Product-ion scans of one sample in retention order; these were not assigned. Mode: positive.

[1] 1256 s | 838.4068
- 101.053: 540
- 109.078: 410
- 259.133: 309
- 313.114: 331
- 377.173: 331
- 378.193: 396
- 417.201: 317
- 425.240: 331
- 430.215: 324
- 445.235: 381
- 446.209: 496
- 449.679: 432
- 451.274: 353
- 458.279: 324
- 460.235: 403
- 461.223: 914
- 477.259: 633
- 478.255: 475
- 479.261: 540
- 489.211: 381
- 530.184: 317
- 550.254: 353
- 559.265: 345
- 600.071: 353
- 805.358: 367
- 822.365: 331
- 823.416: 439
- 838.409: 1000

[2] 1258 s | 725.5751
- 95.084: 42
- 105.067: 25
- 109.097: 25
- 117.073: 20
- 119.083: 26
- 121.102: 26
- 255.210: 205
- 273.218: 164
- 274.226: 53
- 309.254: 31
- 310.257: 38
- 327.266: 318
- 328.267: 51
- 345.278: 1000
- 346.281: 281
- 347.270: 49
- 361.206: 23
- 363.287: 338
- 364.287: 60
- 365.250: 27
- 366.120: 19
- 385.270: 31
- 393.149: 97
- 394.157: 31
- 537.485: 64
- 589.323: 24
- 590.301: 19
- 723.436: 25

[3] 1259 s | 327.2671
- 91.044: 794
- 105.068: 1000
- 107.086: 235
- 109.109: 253
- 119.084: 323
- 120.042: 224
- 121.100: 253
- 123.080: 300
- 133.102: 218
- 146.107: 300
- 158.107: 188
- 232.932: 218
- 255.206: 812
- 265.111: 229
- 268.115: 294
- 271.093: 194
- 273.179: 347
- 275.171: 212
- 280.138: 253
- 281.098: 235
- 283.203: 235
- 287.052: 247
- 290.217: 218
- 291.178: 347
- 309.246: 541
- 310.219: 424
- 310.373: 218
- 312.280: 229

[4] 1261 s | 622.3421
- 95.079: 197
- 101.058: 1000
- 283.151: 407
- 287.148: 835
- 301.166: 773
- 302.223: 133
- 305.165: 239
- 308.255: 137
- 333.241: 127
- 347.266: 129
- 355.236: 308
- 356.235: 157
- 368.254: 171
- 383.187: 165
- 385.281: 201
- 387.197: 731
- 388.214: 149
- 393.129: 151
- 401.223: 334
- 405.206: 704
- 406.223: 209
- 450.331: 129
- 505.265: 461
- 587.342: 193
- 589.332: 133
- 606.325: 205
- 619.414: 175
- 620.378: 207

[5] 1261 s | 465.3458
- 95.079: 333
- 97.058: 297
- 105.068: 764
- 106.070: 606
- 107.086: 927
- 129.084: 303
- 278.249: 309
- 293.210: 406
- 295.194: 958
- 313.254: 388
- 314.209: 382
- 318.064: 315
- 323.238: 309
- 329.293: 297
- 341.264: 600
- 342.215: 358
- 351.171: 467
- 359.253: 376
- 371.282: 442
- 390.317: 297
- 411.272: 339
- 414.318: 412
- 419.311: 321
- 429.300: 800
- 430.261: 455
- 446.297: 388
- 463.237: 1000
- 463.408: 430

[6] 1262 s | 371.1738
- 91.050: 1000
- 105.062: 467
- 106.116: 316
- 107.047: 211
- 109.094: 257
- 117.067: 211
- 123.120: 375
- 125.091: 237
- 131.061: 276
- 135.050: 270
- 253.119: 217
- 279.239: 257
- 283.273: 737
- 284.283: 289
- 285.226: 303
- 295.044: 283
- 301.158: 250
- 309.276: 454
- 316.320: 289
- 317.330: 224
- 334.166: 230
- 337.183: 224
- 344.308: 546
- 352.229: 217
- 352.353: 250
- 354.190: 362
- 355.231: 902
- 369.211: 270

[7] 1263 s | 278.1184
- 70.974: 221
- 103.049: 428
- 104.051: 552
- 105.075: 842
- 106.075: 207
- 107.067: 234
- 115.033: 97
- 129.041: 186
- 130.063: 1000
- 131.060: 152
- 134.051: 152
- 143.071: 317
- 146.061: 834
- 149.017: 400
- 149.088: 283
- 153.062: 179
- 174.055: 842
- 229.051: 83
- 258.120: 76
- 259.153: 290
- 260.238: 76

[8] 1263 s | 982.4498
- 117.087: 359
- 127.032: 317
- 292.058: 303
- 294.091: 283
- 295.122: 262
- 302.128: 269
- 310.146: 276
- 367.124: 1000
- 376.191: 297
- 396.304: 310
- 413.195: 386
- 414.051: 386
- 443.243: 276
- 457.418: 310
- 461.369: 331
- 466.317: 386
- 473.192: 269
- 475.340: 297
- 517.344: 310
- 615.367: 269
- 621.386: 283
- 687.852: 269
- 846.297: 290
- 848.323: 269
- 880.355: 345
- 943.695: 283
- 949.214: 269
- 966.438: 469

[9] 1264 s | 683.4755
- 130.045: 23
- 257.115: 25
- 284.338: 57
- 296.162: 73
- 297.147: 94
- 313.184: 318
- 314.171: 405
- 315.178: 80
- 325.266: 28
- 331.196: 1000
- 332.200: 170
- 333.201: 23
- 335.208: 34
- 353.278: 152
- 354.279: 73
- 355.262: 32
- 425.207: 44
- 441.247: 35
- 442.233: 30
- 459.242: 27
- 481.342: 61
- 482.342: 33
- 592.336: 30
- 665.442: 33
- 666.440: 31
- 668.404: 26
- 680.485: 25
- 681.431: 43

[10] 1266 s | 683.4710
- 101.067: 57
- 111.079: 31
- 112.039: 24
- 127.038: 21
- 129.062: 33
- 130.055: 51
- 284.327: 48
- 296.157: 59
- 297.140: 158
- 313.184: 373
- 314.171: 531
- 315.173: 89
- 329.094: 18
- 331.195: 1000
- 332.196: 215
- 353.277: 274
- 354.278: 48
- 408.180: 32
- 425.202: 21
- 426.194: 17
- 442.238: 18
- 459.272: 18
- 467.201: 21
- 481.334: 85
- 482.335: 39
- 650.423: 19
- 666.445: 22
- 681.407: 28

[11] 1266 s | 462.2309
- 91.047: 549
- 101.061: 348
- 107.078: 179
- 110.060: 282
- 128.063: 187
- 169.084: 439
- 253.088: 198
- 264.117: 168
- 273.138: 337
- 294.057: 179
- 295.178: 172
- 300.127: 176
- 317.235: 242
- 322.106: 238
- 335.271: 194
- 339.268: 179
- 345.152: 835
- 359.159: 839
- 360.180: 234
- 377.256: 260
- 412.265: 190
- 425.268: 337
- 427.212: 194
- 444.182: 172
- 445.208: 1000
- 446.189: 209
- 447.207: 238
- 460.275: 319

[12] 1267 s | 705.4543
- 109.059: 17
- 113.055: 18
- 330.184: 21
- 333.254: 31
- 338.092: 22
- 353.184: 112
- 354.181: 20
- 355.210: 19
- 371.239: 19
- 374.275: 22
- 375.255: 43
- 393.277: 53
- 397.262: 19
- 436.289: 19
- 464.211: 25
- 469.154: 18
- 475.321: 87
- 476.320: 73
- 477.332: 25
- 521.316: 26
- 533.284: 22
- 545.409: 17
- 604.370: 17
- 649.370: 19
- 688.440: 23
- 689.313: 30
- 703.407: 55
- 705.448: 1000

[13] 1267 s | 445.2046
- 91.047: 1000
- 93.067: 483
- 95.082: 593
- 113.083: 506
- 117.075: 494
- 214.136: 483
- 256.223: 538
- 271.157: 406
- 273.185: 527
- 275.190: 406
- 283.153: 571
- 293.173: 429
- 329.290: 439
- 329.375: 483
- 331.242: 473
- 333.075: 429
- 365.220: 418
- 367.228: 527
- 371.105: 473
- 380.998: 571
- 385.214: 912
- 409.281: 439
- 411.272: 593
- 413.208: 506
- 427.298: 538
- 430.131: 439
- 442.357: 506
- 443.299: 945

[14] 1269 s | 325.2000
- 69.017: 69
- 90.992: 44
- 91.051: 1000
- 92.057: 281
- 93.067: 256
- 105.067: 669
- 107.095: 275
- 111.075: 131
- 117.067: 600
- 119.086: 306
- 121.097: 394
- 122.054: 275
- 149.055: 156
- 163.083: 206
- 268.105: 194
- 289.183: 162
- 291.215: 300
- 292.143: 312
- 306.254: 125
- 309.201: 288
- 309.276: 250
- 311.192: 137

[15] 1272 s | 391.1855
- 105.064: 949
- 107.078: 449
- 109.063: 520
- 115.050: 1000
- 117.079: 378
- 121.024: 745
- 121.098: 449
- 265.098: 551
- 271.146: 408
- 273.118: 408
- 274.111: 367
- 275.120: 418
- 283.191: 408
- 285.321: 398
- 289.235: 367
- 292.081: 520
- 307.199: 439
- 315.223: 827
- 321.157: 531
- 326.214: 388
- 349.184: 388
- 354.237: 500
- 356.172: 888
- 364.189: 398
- 371.251: 490
- 373.273: 684
- 374.180: 398
- 389.256: 388

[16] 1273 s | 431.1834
- 93.062: 27
- 96.080: 30
- 103.031: 32
- 105.062: 59
- 109.082: 53
- 110.060: 26
- 130.036: 48
- 169.099: 28
- 253.118: 28
- 259.168: 51
- 287.199: 30
- 293.175: 70
- 295.155: 37
- 321.143: 27
- 324.240: 32
- 327.144: 34
- 355.197: 26
- 371.233: 31
- 372.902: 27
- 379.209: 30
- 383.282: 34
- 394.222: 103
- 395.192: 28
- 411.280: 82
- 416.149: 40
- 416.371: 32
- 429.350: 59
- 431.179: 1000

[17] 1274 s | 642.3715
- 109.032: 432
- 123.110: 245
- 135.105: 230
- 289.233: 219
- 291.152: 245
- 297.157: 255
- 301.232: 979
- 302.230: 216
- 307.233: 198
- 323.203: 252
- 337.210: 273
- 355.224: 245
- 369.226: 205
- 373.219: 234
- 385.255: 216
- 386.265: 212
- 427.278: 1000
- 428.280: 385
- 433.208: 237
- 445.285: 777
- 509.219: 299
- 527.207: 252
- 543.326: 230
- 581.486: 209
- 604.330: 205
- 626.415: 241
- 639.384: 428
- 640.354: 468

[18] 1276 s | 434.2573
- 91.045: 761
- 107.082: 320
- 109.101: 528
- 110.053: 218
- 111.063: 284
- 112.087: 254
- 130.046: 721
- 133.084: 300
- 145.097: 269
- 176.117: 208
- 291.184: 351
- 292.198: 213
- 297.304: 426
- 298.268: 1000
- 316.271: 279
- 335.291: 315
- 355.278: 269
- 358.192: 244
- 362.151: 234
- 362.283: 218
- 381.291: 223
- 387.311: 239
- 397.369: 223
- 399.256: 355
- 406.215: 239
- 415.169: 274
- 417.223: 325
- 431.166: 244

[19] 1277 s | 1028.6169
- 174.060: 34
- 270.036: 27
- 292.053: 42
- 311.099: 28
- 320.381: 33
- 321.144: 37
- 398.154: 27
- 400.176: 28
- 473.238: 37
- 486.227: 26
- 487.008: 30
- 500.349: 26
- 502.244: 27
- 519.264: 26
- 524.235: 27
- 537.323: 53
- 543.213: 27
- 570.403: 27
- 589.302: 38
- 607.133: 29
- 626.335: 43
- 659.298: 28
- 671.352: 37
- 730.371: 26
- 767.451: 28
- 891.296: 37
- 1013.571: 27
- 1028.612: 1000

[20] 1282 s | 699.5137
- 273.235: 30
- 282.143: 29
- 298.097: 39
- 299.269: 36
- 307.254: 30
- 320.083: 35
- 338.257: 57
- 339.246: 1000
- 340.243: 127
- 341.207: 30
- 362.139: 104
- 381.166: 33
- 383.131: 44
- 383.258: 181
- 385.240: 28
- 386.140: 28
- 435.258: 30
- 464.275: 42
- 471.278: 32
- 474.264: 37
- 508.252: 34
- 561.482: 51
- 570.337: 28
- 576.330: 29
- 618.856: 34
- 629.417: 43
- 641.477: 29
- 697.402: 37

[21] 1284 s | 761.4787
- 121.062: 207
- 247.064: 55
- 256.265: 87
- 267.134: 210
- 323.266: 63
- 325.266: 61
- 361.144: 86
- 362.142: 50
- 367.304: 100
- 368.124: 53
- 377.174: 142
- 378.166: 240
- 379.167: 78
- 383.277: 77
- 395.194: 1000
- 396.189: 206
- 397.207: 87
- 399.267: 95
- 401.292: 158
- 443.171: 53
- 445.227: 52
- 495.366: 131
- 496.376: 60
- 497.309: 54
- 744.427: 79
- 758.554: 95
- 759.465: 98
- 761.478: 253

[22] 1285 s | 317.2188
- 91.049: 503
- 92.053: 247
- 95.027: 153
- 96.089: 147
- 97.060: 292
- 105.064: 311
- 107.079: 228
- 109.068: 328
- 110.053: 194
- 111.129: 150
- 115.054: 356
- 121.101: 125
- 122.067: 119
- 129.075: 119
- 143.080: 197
- 154.079: 139
- 163.081: 111
- 172.081: 114
- 253.196: 331
- 259.154: 147
- 270.794: 150
- 271.198: 1000
- 272.203: 181
- 275.216: 297
- 284.091: 233
- 285.954: 114
- 299.198: 864
- 315.198: 114

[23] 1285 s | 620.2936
- 101.050: 154
- 131.085: 259
- 288.287: 157
- 303.210: 160
- 305.217: 286
- 308.155: 154
- 327.126: 301
- 339.235: 208
- 345.146: 1000
- 345.258: 172
- 349.222: 175
- 353.216: 190
- 371.153: 160
- 385.283: 211
- 413.192: 404
- 431.194: 419
- 433.218: 187
- 443.323: 229
- 449.240: 160
- 453.308: 220
- 499.213: 166
- 517.237: 154
- 599.384: 184
- 603.255: 506
- 603.450: 226
- 605.280: 289
- 617.363: 166
- 618.347: 199

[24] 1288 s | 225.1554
- 91.046: 251
- 95.081: 409
- 99.081: 211
- 101.016: 333
- 101.952: 304
- 104.058: 251
- 107.079: 1000
- 108.083: 234
- 109.106: 339
- 114.054: 181
- 119.080: 345
- 127.106: 281
- 133.062: 257
- 137.084: 158
- 165.115: 327
- 169.065: 251
- 180.136: 304
- 193.232: 47

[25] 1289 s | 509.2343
- 105.068: 411
- 107.092: 225
- 114.085: 139
- 133.088: 139
- 136.096: 142
- 163.050: 163
- 269.178: 231
- 283.158: 175
- 288.177: 157
- 303.160: 133
- 308.114: 136
- 313.112: 139
- 325.090: 177
- 339.298: 299
- 347.166: 133
- 365.191: 183
- 373.170: 154
- 381.291: 139
- 425.312: 189
- 433.240: 133
- 435.339: 154
- 458.317: 151
- 459.274: 169
- 485.302: 139
- 489.263: 139
- 497.268: 139
- 506.283: 311
- 507.285: 1000

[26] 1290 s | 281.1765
- 91.048: 1000
- 92.057: 87
- 95.907: 21
- 96.076: 14
- 107.075: 102
- 109.072: 55
- 114.086: 33
- 135.869: 30
- 163.074: 158
- 164.067: 29
- 250.065: 55
- 264.104: 50
- 265.108: 65
- 266.096: 44
- 279.097: 56

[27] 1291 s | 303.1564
- 71.029: 9
- 91.045: 36
- 95.092: 9
- 103.048: 38
- 105.042: 36
- 106.956: 25
- 109.098: 81
- 109.911: 15
- 123.106: 30
- 127.102: 37
- 135.113: 40
- 145.099: 32
- 147.094: 44
- 182.872: 18
- 256.135: 32
- 269.238: 34
- 270.080: 68
- 285.979: 18
- 286.112: 7
- 287.203: 213
- 301.148: 34
- 303.155: 1000

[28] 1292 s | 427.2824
- 104.057: 117
- 107.103: 241
- 109.060: 117
- 123.073: 148
- 129.065: 259
- 146.943: 114
- 266.312: 137
- 272.204: 124
- 291.149: 117
- 293.177: 124
- 295.208: 132
- 303.149: 127
- 304.116: 124
- 314.306: 135
- 317.260: 124
- 323.224: 150
- 341.174: 124
- 343.272: 114
- 347.169: 117
- 358.275: 150
- 367.092: 130
- 391.265: 236
- 393.197: 565
- 407.243: 142
- 409.272: 865
- 411.290: 166
- 425.156: 241
- 427.278: 1000

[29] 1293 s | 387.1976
- 91.047: 359
- 93.064: 114
- 105.072: 150
- 108.085: 153
- 117.061: 123
- 130.086: 123
- 149.148: 107
- 150.139: 138
- 261.214: 114
- 284.264: 120
- 285.073: 129
- 289.284: 123
- 293.224: 126
- 298.118: 132
- 305.202: 227
- 307.271: 160
- 310.388: 123
- 320.200: 144
- 331.257: 138
- 333.263: 135
- 335.272: 153
- 339.221: 166
- 351.254: 160
- 353.228: 126
- 359.264: 117
- 367.157: 141
- 371.244: 199
- 385.236: 1000

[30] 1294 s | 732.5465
- 117.087: 100
- 262.897: 51
- 285.054: 44
- 291.209: 98
- 301.182: 63
- 314.095: 44
- 347.250: 63
- 349.253: 51
- 359.275: 47
- 381.277: 44
- 391.116: 44
- 407.119: 44
- 407.301: 53
- 408.302: 53
- 426.322: 54
- 463.291: 58
- 465.372: 99
- 485.302: 51
- 487.302: 48
- 524.391: 46
- 571.308: 51
- 621.308: 55
- 715.529: 267
- 716.315: 52
- 716.494: 127
- 717.366: 51
- 730.446: 135
- 732.540: 1000

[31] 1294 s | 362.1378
- 81.048: 44
- 91.048: 272
- 105.077: 43
- 107.100: 35
- 108.045: 1000
- 109.056: 80
- 121.102: 48
- 126.052: 230
- 131.081: 37
- 157.090: 47
- 244.100: 63
- 281.253: 46
- 293.339: 48
- 303.209: 37
- 305.205: 46
- 307.249: 39
- 312.136: 39
- 315.191: 35
- 316.121: 36
- 318.116: 44
- 321.222: 35
- 327.173: 40
- 329.186: 46
- 342.203: 44
- 343.236: 36
- 344.236: 46
- 346.188: 51
- 360.244: 34

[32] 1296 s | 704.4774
- 97.058: 60
- 253.187: 50
- 276.003: 50
- 293.208: 51
- 296.179: 48
- 342.194: 71
- 342.317: 50
- 351.101: 56
- 355.172: 68
- 357.128: 50
- 371.217: 120
- 372.066: 50
- 375.278: 57
- 385.215: 101
- 387.274: 62
- 390.298: 51
- 392.315: 87
- 393.278: 150
- 401.409: 52
- 461.217: 52
- 475.318: 49
- 622.359: 50
- 687.467: 103
- 688.461: 168
- 689.469: 70
- 701.470: 75
- 702.362: 81
- 704.477: 1000

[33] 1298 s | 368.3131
- 95.076: 136
- 96.080: 127
- 107.085: 124
- 109.108: 133
- 119.075: 115
- 137.962: 136
- 145.102: 164
- 159.104: 127
- 212.149: 118
- 273.175: 149
- 283.001: 170
- 289.207: 155
- 292.196: 118
- 293.198: 139
- 315.265: 127
- 317.287: 300
- 322.333: 124
- 327.229: 124
- 332.290: 610
- 333.278: 1000
- 334.296: 787
- 335.208: 164
- 335.298: 173
- 337.142: 139
- 348.290: 121
- 350.286: 319
- 351.351: 173
- 366.250: 207

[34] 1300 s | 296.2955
- 91.048: 896
- 92.120: 37
- 93.067: 340
- 95.085: 140
- 104.906: 73
- 105.077: 193
- 107.082: 290
- 121.107: 160
- 139.963: 167
- 178.130: 77
- 191.828: 87
- 212.084: 113
- 214.948: 117
- 235.186: 40
- 241.197: 183
- 260.815: 30
- 268.115: 137
- 271.971: 130
- 277.000: 100
- 277.206: 133
- 277.897: 53
- 281.207: 117
- 282.048: 117
- 296.292: 1000

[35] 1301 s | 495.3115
- 91.053: 175
- 100.998: 165
- 102.052: 182
- 105.033: 498
- 111.064: 182
- 121.099: 234
- 130.040: 538
- 152.020: 175
- 269.223: 228
- 294.202: 214
- 323.238: 1000
- 326.225: 168
- 339.200: 165
- 341.252: 396
- 346.247: 188
- 350.288: 182
- 359.205: 254
- 371.276: 224
- 416.221: 172
- 428.301: 162
- 439.288: 172
- 441.376: 165
- 441.772: 162
- 443.288: 224
- 459.280: 485
- 477.296: 221
- 479.322: 244
- 493.288: 399

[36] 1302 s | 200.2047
- 86.054: 93
- 95.079: 116
- 99.082: 93
- 102.087: 1000
- 103.087: 46
- 105.060: 41
- 107.079: 139
- 108.047: 116
- 115.050: 110
- 115.853: 58
- 116.065: 32
- 127.092: 67
- 130.138: 142

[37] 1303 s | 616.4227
- 103.039: 129
- 117.065: 71
- 117.115: 55
- 121.075: 69
- 133.079: 66
- 147.084: 54
- 177.104: 44
- 259.247: 46
- 279.150: 62
- 304.096: 49
- 345.165: 48
- 367.185: 284
- 370.195: 53
- 389.071: 52
- 411.239: 91
- 425.210: 101
- 429.239: 62
- 461.274: 51
- 479.257: 59
- 494.069: 62
- 541.358: 58
- 553.272: 54
- 583.328: 115
- 599.383: 352
- 600.424: 47
- 613.389: 53
- 614.326: 66
- 616.416: 1000

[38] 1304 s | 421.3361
- 107.071: 84
- 119.084: 106
- 137.026: 73
- 149.019: 58
- 269.015: 59
- 276.091: 68
- 281.994: 66
- 286.995: 61
- 291.224: 110
- 292.244: 64
- 302.108: 98
- 318.275: 55
- 319.286: 149
- 325.223: 57
- 337.346: 97
- 342.298: 68
- 343.109: 62
- 347.291: 68
- 351.257: 55
- 363.342: 187
- 369.267: 75
- 373.226: 62
- 377.153: 62
- 401.249: 91
- 404.275: 58
- 405.324: 58
- 419.268: 76
- 421.332: 1000

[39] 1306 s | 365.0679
- 92.051: 21
- 109.091: 21
- 110.096: 16
- 259.084: 28
- 265.050: 200
- 266.049: 73
- 267.049: 30
- 287.088: 134
- 288.077: 20
- 293.047: 119
- 294.052: 99
- 295.055: 23
- 305.046: 29
- 307.033: 53
- 321.040: 72
- 322.050: 83
- 323.050: 30
- 324.046: 31
- 333.042: 53
- 347.206: 18
- 349.034: 33
- 349.251: 26
- 350.041: 515
- 351.045: 77
- 352.039: 116
- 353.061: 20
- 363.254: 31
- 365.066: 1000

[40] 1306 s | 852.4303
- 133.082: 551
- 259.147: 539
- 274.130: 756
- 295.212: 680
- 296.154: 500
- 316.066: 500
- 325.149: 551
- 337.202: 590
- 341.168: 603
- 353.314: 949
- 362.194: 500
- 391.213: 539
- 422.195: 564
- 425.386: 513
- 427.188: 551
- 430.082: 526
- 487.236: 859
- 489.237: 769
- 491.215: 526
- 497.271: 500
- 505.962: 603
- 545.262: 1000
- 560.399: 654
- 570.253: 590
- 632.253: 756
- 723.770: 590
- 750.397: 692
- 822.684: 923

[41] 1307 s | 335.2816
- 49.012: 161
- 91.051: 280
- 92.053: 552
- 105.071: 497
- 107.104: 189
- 108.060: 308
- 111.144: 189
- 119.079: 315
- 120.155: 175
- 131.040: 287
- 261.997: 252
- 263.080: 287
- 271.081: 161
- 271.202: 1000
- 273.251: 231
- 283.186: 301
- 293.152: 203
- 294.079: 210
- 294.192: 357
- 294.300: 210
- 295.204: 168
- 301.165: 308
- 301.292: 196
- 303.201: 175
- 317.196: 231
- 318.291: 287
- 320.284: 301
- 333.196: 406

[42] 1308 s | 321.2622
- 105.065: 674
- 107.086: 319
- 109.105: 420
- 111.117: 36
- 121.080: 282
- 161.092: 282
- 257.844: 51
- 259.163: 268
- 263.112: 290
- 267.123: 254
- 282.174: 239
- 283.974: 101
- 287.210: 319
- 303.227: 1000
- 303.964: 101
- 305.193: 384
- 319.216: 529
- 319.306: 275

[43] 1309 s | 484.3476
- 96.088: 193
- 97.062: 212
- 103.044: 1000
- 105.065: 292
- 123.039: 157
- 125.076: 186
- 127.090: 153
- 130.072: 153
- 269.201: 277
- 291.186: 182
- 295.177: 292
- 297.195: 223
- 309.197: 164
- 325.214: 266
- 341.213: 197
- 343.222: 234
- 343.328: 164
- 371.204: 255
- 373.254: 157
- 387.226: 234
- 400.252: 255
- 429.295: 204
- 447.312: 172
- 467.310: 533
- 468.321: 212
- 469.329: 292
- 482.252: 234
- 484.347: 193

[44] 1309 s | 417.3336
- 97.058: 151
- 103.048: 54
- 109.070: 203
- 111.098: 74
- 270.218: 57
- 271.208: 172
- 283.264: 201
- 286.266: 57
- 295.234: 91
- 297.282: 54
- 299.233: 166
- 302.103: 211
- 311.375: 54
- 314.094: 71
- 319.305: 70
- 325.269: 72
- 331.150: 56
- 336.318: 81
- 355.315: 61
- 363.304: 67
- 379.074: 55
- 379.262: 55
- 380.251: 80
- 381.317: 451
- 382.317: 418
- 399.308: 90
- 415.280: 98
- 417.329: 1000

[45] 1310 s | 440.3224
- 98.048: 130
- 99.038: 130
- 103.041: 432
- 107.074: 130
- 109.093: 326
- 119.084: 143
- 121.105: 130
- 261.220: 137
- 283.160: 161
- 287.162: 143
- 297.169: 335
- 303.084: 161
- 325.042: 152
- 327.312: 143
- 328.173: 193
- 363.307: 186
- 367.153: 134
- 371.197: 158
- 377.279: 134
- 381.321: 242
- 382.326: 251
- 387.245: 422
- 397.328: 134
- 405.263: 137
- 407.182: 183
- 423.306: 541
- 438.289: 186
- 440.319: 1000

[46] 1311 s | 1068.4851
- 197.131: 119
- 281.095: 203
- 303.210: 128
- 327.147: 142
- 453.312: 142
- 454.285: 314
- 469.239: 124
- 476.258: 115
- 495.270: 106
- 558.240: 150
- 588.410: 119
- 593.286: 142
- 601.330: 164
- 618.334: 130
- 619.302: 159
- 621.274: 148
- 625.270: 139
- 675.204: 113
- 690.328: 122
- 690.516: 179
- 711.282: 115
- 729.331: 122
- 779.293: 108
- 797.285: 119
- 815.324: 232
- 1033.405: 137
- 1051.447: 128
- 1068.481: 1000

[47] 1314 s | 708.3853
- 101.057: 1000
- 269.151: 188
- 286.236: 166
- 287.150: 568
- 288.148: 319
- 289.216: 148
- 301.164: 372
- 305.148: 239
- 329.218: 206
- 355.175: 217
- 369.190: 321
- 387.199: 715
- 388.198: 241
- 390.287: 234
- 405.210: 263
- 431.223: 153
- 473.224: 234
- 487.239: 259
- 488.248: 354
- 505.258: 148
- 573.290: 296
- 574.293: 217
- 591.305: 600
- 689.424: 232
- 691.323: 221
- 692.370: 181
- 705.502: 144
- 706.461: 361

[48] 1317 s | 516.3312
- 95.083: 18
- 105.066: 34
- 107.087: 38
- 130.043: 16
- 145.102: 18
- 253.190: 47
- 254.200: 13
- 267.194: 17
- 281.223: 14
- 288.098: 30
- 299.227: 23
- 300.248: 17
- 309.208: 11
- 327.229: 1000
- 328.237: 197
- 329.235: 35
- 344.097: 15
- 345.242: 210
- 346.247: 27
- 355.269: 11
- 363.246: 36
- 375.188: 12
- 407.246: 11
- 451.240: 16
- 456.309: 18
- 513.418: 64
- 514.238: 24
- 514.430: 16

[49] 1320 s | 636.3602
- 101.057: 1000
- 133.085: 264
- 251.103: 203
- 301.154: 337
- 302.163: 377
- 314.954: 203
- 319.184: 323
- 320.263: 323
- 323.114: 217
- 330.731: 210
- 390.288: 283
- 395.357: 228
- 401.206: 424
- 402.230: 264
- 419.226: 217
- 432.238: 225
- 437.255: 196
- 441.256: 261
- 441.356: 199
- 459.280: 467
- 476.300: 312
- 484.270: 297
- 501.241: 319
- 564.350: 214
- 591.347: 417
- 599.372: 228
- 605.297: 225
- 634.431: 283

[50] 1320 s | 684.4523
- 130.101: 59
- 270.016: 53
- 293.190: 101
- 297.148: 62
- 313.191: 82
- 314.172: 501
- 315.160: 360
- 316.166: 112
- 331.194: 200
- 332.183: 1000
- 333.185: 258
- 336.128: 59
- 347.755: 58
- 353.283: 196
- 371.239: 110
- 372.262: 75
- 390.290: 76
- 407.217: 91
- 421.167: 64
- 433.269: 72
- 438.305: 60
- 439.330: 58
- 481.341: 152
- 482.323: 66
- 610.584: 55
- 667.291: 60
- 681.438: 51
- 682.473: 88

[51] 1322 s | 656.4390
- 106.022: 405
- 133.082: 439
- 289.215: 399
- 301.187: 480
- 309.182: 514
- 315.206: 493
- 327.192: 486
- 343.202: 486
- 371.221: 757
- 388.267: 412
- 389.255: 703
- 416.240: 554
- 439.265: 378
- 459.280: 574
- 503.302: 601
- 504.324: 568
- 521.353: 486
- 591.337: 547
- 598.187: 446
- 619.409: 392
- 623.351: 574
- 624.340: 459
- 635.404: 500
- 640.237: 399
- 643.331: 385
- 652.413: 1000
- 653.441: 385
- 654.400: 1000

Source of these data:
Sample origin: Bacteria (unidentified marine isolate)
Acquired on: micrOTOF-Q II
Study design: Marine bacteria isolates were grown in A1 liquid medium and extracted with ethyl acetate for molecular networking. Isolates are annotated with insecticidal and cytotoxic activity and origin.
This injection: method: C18 reverse phase, ESI positive, micrOTOF-Q II; material: bacterial culture extract; extract: ethyl acetate; insecticidal activity class: C; medium: A1 liquid medium
Title: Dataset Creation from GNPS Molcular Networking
